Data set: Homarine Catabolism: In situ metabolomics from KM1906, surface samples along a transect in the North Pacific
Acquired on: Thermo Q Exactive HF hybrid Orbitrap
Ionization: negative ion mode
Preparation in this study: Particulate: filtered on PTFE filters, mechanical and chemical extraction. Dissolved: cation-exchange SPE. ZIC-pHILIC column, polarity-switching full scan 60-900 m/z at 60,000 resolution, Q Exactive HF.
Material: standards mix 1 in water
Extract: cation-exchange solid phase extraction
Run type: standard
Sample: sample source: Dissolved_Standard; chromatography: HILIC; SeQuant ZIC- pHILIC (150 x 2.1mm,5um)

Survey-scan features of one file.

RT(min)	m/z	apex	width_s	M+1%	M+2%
9.62	91.029	3.3e5	6	-	-
9.63	109.040	4.0e5	7	-	-
9.63	162.959	3.1e5	14	-	-
9.65	214.080	5.6e5	94	-	-
9.66	194.939	3.8e5	22	-	-
9.71	116.928	8.8e5	22	-	-
9.74	309.039	3.5e5	14	-	-
9.77	243.045	3.4e5	13	-	-
9.78	307.043	4.0e6	15	12	-
9.80	61.987	2.4e6	18	-	-
9.80	106.040	1.5e6	4	-	-
9.80	61.996	8.0e5	61	-	-
9.89	61.001	3.6e5	40	-	-
9.92	157.036	1.2e6	19	-	-
9.92	338.005	5.7e5	14	16	13
9.95	164.038	2.1e6	15	7	-
10.02	135.029	1.6e7	17	4	1
10.04	214.081	5.0e5	19	-	-
10.08	308.996	4.3e5	17	-	-
10.11	107.035	3.6e5	9	-	-
10.11	211.912	3.4e5	10	-	-
10.13	61.017	5.2e5	17	-	-
10.13	61.018	4.0e5	7	-	-
10.16	106.040	1.0e6	10	-	-
10.22	405.097	6.1e5	18	20	-
10.24	383.115	3.4e6	19	15	4
10.27	116.928	7.7e5	22	-	-
10.33	61.001	3.4e5	22	-	-
10.33	310.903	3.1e5	42	24	-
10.36	188.939	3.4e5	44	-	-
10.38	61.987	2.1e6	11	-	-
10.39	107.035	5.3e5	4	-	-
10.41	106.040	1.9e6	5	-	-
10.41	83.024	5.7e5	4	-	-
10.41	109.040	4.4e5	5	-	-
10.41	132.056	3.5e5	8	-	-
10.41	145.051	3.1e5	4	-	-
10.44	194.940	5.2e5	46	-	-
10.46	61.987	2.2e6	6	-	-
10.46	118.050	1.1e6	5	-	-
10.49	95.979	7.0e5	334	-	-
10.54	162.959	4.2e5	47	-	-
10.55	214.081	4.8e5	15	-	-
10.57	118.050	1.7e6	15	4	-
10.58	292.017	4.1e5	18	-	-
10.60	61.987	2.3e6	10	-	-
10.60	106.040	1.7e6	4	-	-
10.60	83.024	4.1e5	4	-	-
10.60	132.056	4.1e5	4	-	-
10.67	61.017	4.7e5	22	-	-
10.69	174.954	3.9e5	56	-	-
10.71	61.987	2.2e6	4	-	-
10.71	232.925	7.4e5	49	-	-
10.72	173.957	5.7e5	60	-	-
10.75	94.980	1.2e7	791	-	-
10.75	116.928	6.9e5	27	-	-
10.77	172.957	5.5e6	59	-	-
10.77	154.947	1.8e6	60	-	-
10.77	250.093	5.3e5	18	-	-
10.77	96.976	4.6e5	64	-	-
10.81	130.050	9.8e5	5	-	-
10.81	89.023	4.1e5	18	-	-
10.85	61.987	2.3e6	6	-	-
10.86	76.969	1.1e6	111	-	-
10.88	176.044	4.5e5	19	-	-
10.89	106.040	1.4e6	5	-	-
10.89	107.035	4.9e5	5	-	-
10.95	328.028	4.2e5	15	-	-
10.97	154.061	5.2e6	18	8	-
10.97	240.049	4.9e5	21	12	-
10.98	130.050	2.5e6	15	5	11
10.98	106.040	1.1e6	4	-	-
10.98	117.018	5.2e5	5	-	-
10.98	109.040	3.5e5	4	-	-
11.04	125.017	9.6e5	12	6	-
11.04	88.039	7.0e5	17	-	-
11.04	228.081	3.3e5	16	-	-
11.06	117.018	7.4e5	4	-	-
11.06	98.006	3.2e5	16	-	-
11.07	61.001	3.6e5	50	-	-
11.07	130.061	3.5e5	16	-	-
11.10	288.121	5.7e6	14	12	2
11.10	118.050	3.2e6	22	5	-
11.10	318.096	1.1e6	14	12	-
11.10	218.067	9.8e5	15	13	-
11.10	171.006	8.3e5	15	-	-
11.10	117.018	8.2e5	7	-	-
11.10	214.080	5.0e5	45	-	-
11.12	61.987	2.3e6	13	-	-
11.13	61.996	7.8e5	18	-	-
11.16	310.103	5.0e5	19	-	-
11.21	95.979	6.4e5	11	-	-
11.22	106.040	1.9e6	4	-	-
11.22	109.040	4.3e5	4	-	-
11.22	107.035	3.8e5	8	-	-
11.22	83.024	3.3e5	4	-	-
11.24	116.928	5.2e5	65	-	-
11.31	94.989	1.5e6	23	-	-
11.37	145.061	2.8e6	19	-	-
11.37	347.011	4.8e5	19	-	-
11.37	61.001	3.2e5	19	-	-
11.40	173.045	5.2e6	18	8	-
11.40	319.028	4.2e5	21	-	-
11.40	167.043	3.8e5	17	-	-
11.42	93.034	8.1e5	17	-	-
11.43	137.024	3.8e5	18	-	-
11.48	61.017	4.5e5	14	-	-
11.49	131.045	2.0e6	18	5	-
11.49	95.979	6.3e5	18	-	-
11.49	305.012	3.9e5	17	-	-
11.51	106.040	2.0e6	4	-	-
11.51	83.024	5.2e5	4	-	-
11.51	109.040	4.8e5	4	-	-
11.51	107.035	4.0e5	9	-	-
11.51	132.056	3.2e5	5	-	-
11.52	122.024	7.7e5	16	9	-
11.54	96.969	6.2e5	18	-	-
11.54	245.087	4.1e5	19	-	-
11.54	343.064	3.6e5	19	13	-
11.57	473.163	3.3e5	11	-	-
11.58	232.925	6.7e5	36	-	-
11.63	341.109	4.0e6	15	14	-
11.63	363.092	4.6e5	15	-	-
11.66	106.040	1.3e6	4	-	-
11.66	107.035	3.7e5	4	-	-
11.68	404.105	4.0e5	17	-	-
11.69	104.034	9.3e5	8	-	-
11.71	96.976	4.3e5	36	-	-
11.71	124.006	4.0e5	13	-	-
11.71	508.147	3.2e5	11	-	-
11.72	166.029	4.0e6	16	4	5
11.74	106.040	1.2e6	4	-	-
11.75	188.011	3.9e5	16	-	-
11.75	61.017	3.4e5	23	-	-
11.77	61.996	8.3e5	255	-	-
11.78	128.034	6.8e5	6	-	-
11.81	61.987	1.7e6	5	-	-
11.81	106.040	1.2e6	3	-	-
11.81	144.066	5.8e5	14	-	-
11.81	109.040	3.3e5	4	-	-
11.83	188.056	1.7e7	14	8	1
11.84	104.034	1.3e6	12	-	-
11.84	210.038	4.1e5	12	-	-
11.84	278.001	3.6e5	20	-	-
11.87	106.040	1.0e6	4	-	-
11.87	128.034	9.7e5	15	6	-
11.87	61.017	4.8e5	5	-	-
11.92	306.077	2.5e6	15	11	5
11.93	328.059	4.4e5	14	-	-
11.95	83.024	3.5e5	5	-	-
12.00	61.017	4.7e5	7	-	-
12.03	76.969	1.1e6	70	-	-
12.06	146.045	5.5e6	13	6	2
12.06	353.060	2.5e6	19	11	8
12.06	102.055	7.3e5	17	-	-
12.06	168.027	5.6e5	12	-	-
12.07	375.042	3.8e5	19	-	-
12.09	132.056	3.7e5	12	-	-
12.12	131.082	1.5e6	8	-	-
12.13	106.040	1.7e6	12	5	-
12.13	107.035	5.1e5	12	-	-
12.13	109.040	4.5e5	12	-	-
12.13	88.039	4.2e5	5	-	-
12.13	83.024	3.6e5	10	-	-
12.15	61.987	1.9e6	12	-	-
12.15	76.969	9.4e5	141	-	-
12.17	174.088	1.7e6	15	6	-
12.17	131.082	1.6e6	7	7	-
12.18	196.070	3.7e5	16	-	-
12.18	244.059	3.2e5	21	-	-
12.23	61.017	5.4e5	12	-	-
12.24	134.046	1.1e6	19	8	-
12.24	88.039	7.1e5	7	-	-
12.26	132.029	6.8e6	15	5	-
12.29	154.011	3.9e5	13	-	-
12.30	61.987	1.8e6	6	-	-
12.32	98.024	3.5e5	12	-	-
12.32	61.017	3.1e5	5	-	-
12.33	156.030	3.9e6	12	7	-
12.33	174.040	2.3e6	12	9	-
12.35	267.048	1.4e6	16	-	-
12.35	112.039	7.9e5	12	8	-
12.35	196.022	6.0e5	11	-	-
12.38	106.040	1.0e6	6	-	-
12.38	214.080	5.2e5	99	-	-
12.41	289.030	3.6e5	18	-	-
12.47	61.987	1.8e6	4	-	-
12.49	61.017	6.3e5	9	-	-
12.57	271.105	4.5e5	15	16	-
12.61	117.018	2.0e6	13	4	-
12.61	61.987	2.0e6	5	-	-
12.61	80.964	7.0e5	83	-	-
12.61	214.081	5.4e5	22	-	-
12.64	239.017	6.5e5	14	11	-
12.69	106.040	2.2e6	9	-	-
12.69	109.040	7.3e5	8	-	-
12.69	107.035	6.0e5	9	-	-
12.69	83.024	5.8e5	5	-	-
12.70	61.987	1.8e6	15	-	-
12.75	101.023	1.8e6	12	5	-
